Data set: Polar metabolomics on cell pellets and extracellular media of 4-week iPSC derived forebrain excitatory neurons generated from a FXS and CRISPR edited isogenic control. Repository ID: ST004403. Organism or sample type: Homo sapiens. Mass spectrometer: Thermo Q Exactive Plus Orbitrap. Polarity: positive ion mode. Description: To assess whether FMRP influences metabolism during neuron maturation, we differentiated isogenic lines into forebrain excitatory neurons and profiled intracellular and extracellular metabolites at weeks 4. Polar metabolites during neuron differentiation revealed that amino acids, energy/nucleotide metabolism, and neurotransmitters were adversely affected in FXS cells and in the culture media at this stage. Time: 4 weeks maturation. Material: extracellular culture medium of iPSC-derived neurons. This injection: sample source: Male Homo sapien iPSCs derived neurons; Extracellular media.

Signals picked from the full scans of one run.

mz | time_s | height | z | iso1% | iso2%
97.077 | 162 | 8.0e5 | - | - | -
178.123 | 164 | 1.8e6 | - | - | -
116.071 | 165 | 2.9e6 | - | - | -
118.087 | 165 | 8.5e5 | - | - | -
111.092 | 167 | 9.7e5 | - | - | -
139.123 | 167 | 4.9e5 | - | - | -
206.104 | 168 | 1.2e7 | 1 | 10 | -
338.146 | 170 | 7.2e6 | 1 | 16 | 2
104.107 | 171 | 1.1e6 | - | - | -
118.087 | 171 | 9.2e5 | - | - | -
72.081 | 173 | 1.1e6 | - | - | -
175.087 | 173 | 5.0e5 | - | - | -
171.149 | 174 | 3.2e6 | - | - | -
178.123 | 174 | 1.9e6 | - | - | -
102.128 | 174 | 5.6e5 | - | - | -
400.102 | 175 | 8.8e7 | 1 | 15 | 2
422.083 | 175 | 1.6e6 | 1 | 16 | 3
113.108 | 175 | 1.5e6 | - | - | -
186.113 | 175 | 7.6e5 | 1 | 11 | -
821.178 | 175 | 6.9e5 | 1 | 36 | -
73.077 | 177 | 8.9e5 | 1 | 5 | -
225.111 | 177 | 8.4e5 | 1 | 6 | -
224.114 | 178 | 5.2e7 | 1 | 10 | -
72.081 | 178 | 1.0e6 | - | - | -
126.078 | 178 | 5.3e5 | - | - | -
154.072 | 180 | 5.8e6 | 1 | 5 | -
799.196 | 180 | 9.4e5 | - | - | -
488.154 | 187 | 1.2e6 | - | - | -
147.113 | 187 | 6.8e5 | - | - | -
79.022 | 188 | 3.3e6 | 1 | 3 | -
202.180 | 188 | 2.0e6 | 1 | 14 | -
208.154 | 188 | 6.0e5 | 1 | 11 | -
116.071 | 190 | 2.5e6 | - | - | -
355.063 | 190 | 1.0e6 | 1 | 26 | -
79.022 | 193 | 3.7e6 | 1 | 3 | 5
123.056 | 194 | 3.2e7 | 1 | 7 | -
88.076 | 197 | 3.3e6 | - | - | -
167.093 | 199 | 2.9e6 | 1 | 8 | -
171.149 | 199 | 2.8e6 | - | - | -
147.113 | 200 | 7.8e5 | - | - | -
88.076 | 201 | 3.4e6 | - | - | -
116.071 | 201 | 2.4e6 | - | - | -
130.159 | 201 | 1.6e6 | - | - | -
116.071 | 206 | 2.4e6 | - | - | -
131.118 | 206 | 9.6e5 | - | - | -
118.087 | 206 | 8.4e5 | - | - | -
100.113 | 206 | 7.3e5 | - | - | -
112.087 | 207 | 6.0e5 | - | - | -
246.170 | 215 | 1.2e6 | 1 | 13 | -
130.159 | 216 | 1.4e6 | - | - | -
128.954 | 216 | 9.7e5 | - | - | -
113.108 | 217 | 1.6e6 | - | - | -
152.071 | 217 | 1.4e6 | - | - | -
171.085 | 220 | 2.9e6 | 1 | 3 | -
116.071 | 220 | 2.4e6 | - | - | -
134.060 | 220 | 8.8e5 | - | - | -
147.113 | 223 | 7.6e5 | - | - | -
170.081 | 225 | 4.7e7 | 1 | 9 | 1
152.071 | 225 | 6.6e6 | 1 | 9 | -
74.097 | 225 | 4.5e6 | - | - | -
72.081 | 225 | 1.6e6 | - | - | -
130.159 | 225 | 1.5e6 | - | - | -
111.092 | 225 | 1.4e6 | - | - | -
118.087 | 225 | 9.3e5 | - | - | -
104.107 | 225 | 9.0e5 | - | - | -
115.123 | 225 | 4.7e5 | - | - | -
150.055 | 226 | 1.2e6 | - | - | -
116.071 | 228 | 2.5e6 | - | - | -
88.076 | 229 | 3.5e6 | - | - | -
147.113 | 229 | 8.0e5 | - | - | -
168.066 | 231 | 2.4e6 | 1 | 10 | -
150.055 | 231 | 2.4e6 | 1 | 10 | -
226.119 | 232 | 2.0e6 | 1 | 10 | -
171.149 | 233 | 2.9e6 | - | - | -
232.154 | 241 | 3.4e6 | 1 | 12 | -
74.097 | 252 | 4.3e6 | - | - | -
268.104 | 252 | 7.3e5 | 1 | 11 | -
104.107 | 257 | 1.7e6 | - | - | -
88.076 | 264 | 3.4e6 | - | - | -
305.125 | 265 | 3.8e6 | 1 | 16 | 2
116.071 | 265 | 2.6e6 | - | - | -
136.062 | 268 | 1.6e6 | - | - | -
220.118 | 270 | 6.5e6 | 1 | 10 | 1
171.149 | 270 | 2.9e6 | - | - | -
74.097 | 271 | 5.2e6 | - | - | -
242.100 | 271 | 5.4e5 | 1 | 12 | -
73.077 | 274 | 1.2e6 | - | - | -
276.196 | 274 | 9.5e5 | - | - | -
245.096 | 274 | 8.2e5 | 1 | 10 | -
115.087 | 274 | 5.6e5 | - | - | -
111.092 | 276 | 1.6e6 | - | - | -
115.123 | 276 | 7.1e5 | 1 | 9 | -
95.061 | 276 | 5.6e5 | - | - | -
114.067 | 277 | 3.7e6 | 1 | 5 | -
131.118 | 277 | 1.2e6 | 1 | 8 | -
88.076 | 279 | 4.1e6 | - | - | -
90.092 | 279 | 9.6e5 | 1 | 6 | -
83.061 | 279 | 8.5e5 | - | - | -
104.071 | 279 | 7.5e5 | - | - | -
116.071 | 280 | 2.8e6 | - | - | -
